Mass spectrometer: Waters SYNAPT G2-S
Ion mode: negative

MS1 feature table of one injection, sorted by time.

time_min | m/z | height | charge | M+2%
0.87 | 225.000 | 3.5e3 | - | -
0.87 | 198.075 | 3.3e3 | - | -
0.87 | 176.044 | 2.6e3 | - | -
0.87 | 145.098 | 2.5e3 | - | -
0.87 | 172.986 | 1.9e3 | - | -
0.87 | 460.909 | 1.9e3 | - | -
0.87 | 392.921 | 1.8e3 | - | -
0.87 | 156.028 | 1.7e3 | - | -
0.87 | 444.934 | 1.6e3 | - | -
0.87 | 528.895 | 1.4e3 | - | -
0.87 | 216.031 | 1.3e3 | - | -
0.87 | 260.005 | 9.5e2 | - | -
0.87 | 644.805 | 7.6e2 | - | -
0.87 | 131.083 | 7.6e2 | - | -
0.87 | 192.018 | 4.4e2 | - | -
0.87 | 866.739 | 3.7e2 | - | -
0.89 | 308.960 | 3.4e3 | - | -
0.89 | 116.072 | 3.2e3 | - | -
0.89 | 376.947 | 2.9e3 | - | -
0.89 | 128.960 | 2.7e3 | - | -
0.89 | 184.059 | 2.6e3 | - | -
0.89 | 360.974 | 1.9e3 | - | -
0.89 | 213.085 | 1.7e3 | - | -
0.89 | 544.869 | 1.6e3 | - | -
0.89 | 324.934 | 1.4e3 | - | -
0.89 | 350.894 | 1.3e3 | - | -
0.89 | 612.857 | 1.2e3 | - | -
0.89 | 628.830 | 1.2e3 | - | -
0.89 | 596.883 | 1.2e3 | - | -
0.89 | 696.817 | 1.2e3 | - | -
0.89 | 832.792 | 9.8e2 | - | -
0.89 | 680.843 | 9.1e2 | - | -
0.89 | 320.033 | 8.8e2 | - | -
0.89 | 282.907 | 8.7e2 | - | -
0.89 | 255.233 | 8.5e2 | - | -
0.89 | 780.780 | 8.4e2 | - | -
0.89 | 512.921 | 8.0e2 | - | -
0.89 | 712.789 | 6.5e2 | - | -
0.89 | 428.961 | 6.4e2 | - | -
0.89 | 984.738 | 6.2e2 | - | -
0.89 | 336.008 | 5.9e2 | - | -
0.89 | 768.700 | 5.8e2 | - | -
0.89 | 630.831 | 4.3e2 | - | -
0.91 | 196.947 | 3.4e3 | - | -
0.91 | 432.856 | 3.4e3 | - | -
0.91 | 584.805 | 3.1e3 | - | -
0.91 | 468.896 | 3.0e3 | - | -
0.91 | 652.792 | 3.0e3 | - | -
0.91 | 636.818 | 2.8e3 | - | -
0.91 | 552.857 | 2.8e3 | - | -
0.91 | 736.752 | 2.6e3 | - | -
0.91 | 364.869 | 2.5e3 | - | -
0.91 | 804.739 | 2.5e3 | - | -
0.91 | 384.935 | 2.4e3 | - | -
0.91 | 720.778 | 2.4e3 | - | -
0.91 | 516.817 | 2.3e3 | - | -
0.91 | 668.766 | 2.1e3 | - | -
0.91 | 788.764 | 2.0e3 | - | -
0.91 | 872.726 | 2.0e3 | - | -
0.91 | 820.715 | 1.8e3 | - | -
0.91 | 888.699 | 1.8e3 | - | -
0.91 | 704.806 | 1.7e3 | - | -
0.91 | 244.032 | 1.6e3 | - | -
0.91 | 620.844 | 1.6e3 | - | -
0.91 | 972.660 | 1.6e3 | - | -
0.91 | 600.778 | 1.5e3 | - | -
0.91 | 536.883 | 1.4e3 | - | -
0.91 | 956.688 | 1.4e3 | - | -
0.91 | 502.842 | 1.4e3 | - | -
0.91 | 904.673 | 1.3e3 | - | -
0.91 | 836.686 | 1.3e3 | - | -
0.91 | 940.713 | 1.2e3 | - | -
0.91 | 1024.675 | 1.2e3 | - | -
0.91 | 418.880 | 1.2e3 | - | -
0.91 | 806.737 | 1.1e3 | - | -
0.91 | 434.855 | 1.0e3 | - | -
0.91 | 1108.636 | 1.0e3 | - | -
0.91 | 586.804 | 1.0e3 | - | -
0.91 | 848.763 | 9.9e2 | - | -
0.91 | 654.790 | 9.6e2 | - | -
0.91 | 327.993 | 9.5e2 | - | -
0.91 | 688.831 | 9.4e2 | - | -
0.91 | 518.817 | 9.3e2 | - | -
0.91 | 296.882 | 9.2e2 | - | -
0.91 | 312.020 | 9.1e2 | - | -
0.91 | 670.764 | 9.0e2 | - | -
0.91 | 738.752 | 8.7e2 | - | -
0.91 | 570.830 | 8.5e2 | - | -
0.91 | 890.699 | 8.2e2 | - | -
0.91 | 764.804 | 7.7e2 | - | -
0.91 | 283.264 | 7.6e2 | - | -
0.91 | 840.781 | 7.4e2 | - | -
0.91 | 1160.644 | 6.9e2 | - | -
0.91 | 958.687 | 6.7e2 | - | -
0.91 | 1076.690 | 6.7e2 | - | -
0.91 | 880.716 | 6.5e2 | - | -
0.91 | 238.932 | 6.1e2 | - | -
0.91 | 756.817 | 5.9e2 | - | -
0.91 | 411.954 | 5.8e2 | - | -
0.91 | 672.858 | 5.0e2 | - | -
0.91 | 388.021 | 4.8e2 | - | -
0.91 | 933.730 | 4.3e2 | - | -
0.91 | 136.052 | 4.1e2 | - | -
0.92 | 856.752 | 1.5e3 | - | -
0.92 | 1040.651 | 1.5e3 | - | -
0.92 | 222.050 | 1.2e3 | - | -
0.92 | 772.791 | 1.1e3 | - | -
0.92 | 722.778 | 9.9e2 | - | -
0.92 | 395.979 | 9.6e2 | - | -
0.92 | 452.921 | 9.1e2 | - | -
0.92 | 1124.612 | 7.5e2 | - | -
0.92 | 924.740 | 7.3e2 | - | -
0.92 | 604.872 | 6.7e2 | - | -
0.92 | 790.762 | 6.7e2 | - | -
0.92 | 942.712 | 5.9e2 | - | -
0.92 | 474.842 | 4.3e2 | - | -
0.92 | 479.941 | 3.5e2 | - | -
0.95 | 190.929 | 1.9e3 | - | -
0.95 | 258.917 | 1.4e3 | - | -
0.95 | 102.957 | 6.6e2 | - | -
0.97 | 218.983 | 8.2e2 | - | -
0.97 | 190.967 | 4.8e2 | - | -
0.97 | 168.028 | 4.7e2 | - | -
0.97 | 194.906 | 4.3e2 | - | -
0.99 | 180.878 | 6.5e2 | - | -
0.99 | 341.108 | 5.3e2 | - | -
0.99 | 146.984 | 4.7e2 | - | -
0.99 | 178.921 | 3.6e2 | - | -
0.99 | 271.004 | 3.4e2 | - | -
1.00 | 377.085 | 1.4e3 | - | -
1.00 | 236.020 | 8.4e2 | - | -
1.00 | 383.117 | 3.6e2 | - | -
1.02 | 178.881 | 1.1e3 | - | -
1.02 | 222.984 | 6.7e2 | - | -
1.02 | 606.072 | 6.6e2 | - | -
1.02 | 146.046 | 4.4e2 | - | -
1.02 | 206.002 | 4.2e2 | - | -
1.04 | 343.995 | 6.3e2 | - | -
1.04 | 240.995 | 5.0e2 | - | -
1.04 | 203.019 | 4.4e2 | - | -
1.04 | 78.959 | 4.0e2 | - | -
1.05 | 171.007 | 5.3e2 | - | -
1.05 | 166.018 | 3.4e2 | - | -
1.07 | 286.057 | 3.3e3 | - | -
1.07 | 247.045 | 2.8e3 | - | -
1.07 | 116.072 | 1.8e3 | - | -
1.07 | 307.034 | 1.1e3 | - | -
1.07 | 431.140 | 1.1e3 | - | -
1.07 | 282.029 | 4.7e2 | - | -
1.09 | 290.088 | 2.7e3 | - | -
1.09 | 309.046 | 1.6e3 | - | -
1.09 | 133.015 | 1.5e3 | - | -
1.09 | 328.065 | 1.2e3 | - | -
1.09 | 277.074 | 1.1e3 | - | -
1.09 | 129.019 | 9.9e2 | - | -
1.09 | 216.051 | 9.4e2 | - | -
1.09 | 115.004 | 6.8e2 | - | -
1.09 | 183.016 | 6.7e2 | - | -
1.09 | 334.078 | 5.0e2 | - | -
1.09 | 370.037 | 4.7e2 | - | -
1.09 | 136.029 | 4.6e2 | - | -
1.09 | 308.099 | 3.9e2 | - | -
1.11 | 671.078 | 2.7e3 | 1 | 17
1.11 | 351.055 | 2.4e3 | - | -
1.11 | 649.096 | 2.3e3 | 1 | -
1.11 | 294.977 | 1.2e3 | - | -
1.11 | 341.015 | 1.2e3 | - | -
1.11 | 316.958 | 1.1e3 | - | -
1.11 | 208.985 | 1.0e3 | - | -
1.11 | 298.023 | 8.8e2 | - | -
1.11 | 177.040 | 6.7e2 | - | -
1.11 | 289.019 | 6.4e2 | - | -
1.11 | 362.073 | 5.4e2 | - | -
1.11 | 170.046 | 5.2e2 | - | -
1.13 | 441.088 | 2.7e3 | 1 | -
1.13 | 188.056 | 1.8e3 | - | -
1.13 | 665.062 | 1.7e3 | 1 | 22
1.13 | 354.081 | 1.3e3 | - | -
1.13 | 398.045 | 1.2e3 | - | -
1.13 | 687.044 | 1.2e3 | 1 | 28
1.13 | 693.062 | 1.2e3 | - | -
1.13 | 306.074 | 9.5e2 | - | -
1.13 | 304.061 | 8.9e2 | - | -
1.13 | 308.981 | 6.2e2 | - | -
1.13 | 206.961 | 4.2e2 | - | -
1.13 | 824.084 | 4.1e2 | - | -
1.13 | 387.011 | 3.8e2 | - | -
1.13 | 338.047 | 3.4e2 | - | -
1.15 | 369.098 | 3.0e3 | 1 | -
1.15 | 305.068 | 2.8e3 | 2 | -
1.15 | 817.158 | 1.1e3 | 1 | -
1.15 | 417.077 | 7.7e2 | - | -
1.15 | 277.055 | 6.4e2 | - | -
1.15 | 304.102 | 4.6e2 | - | -
1.15 | 833.127 | 4.6e2 | - | -
1.15 | 709.023 | 3.8e2 | - | -
1.15 | 695.056 | 3.5e2 | - | -
1.17 | 795.176 | 1.9e3 | 1 | 19
1.17 | 272.089 | 1.5e3 | - | -
1.17 | 147.030 | 9.9e2 | - | -
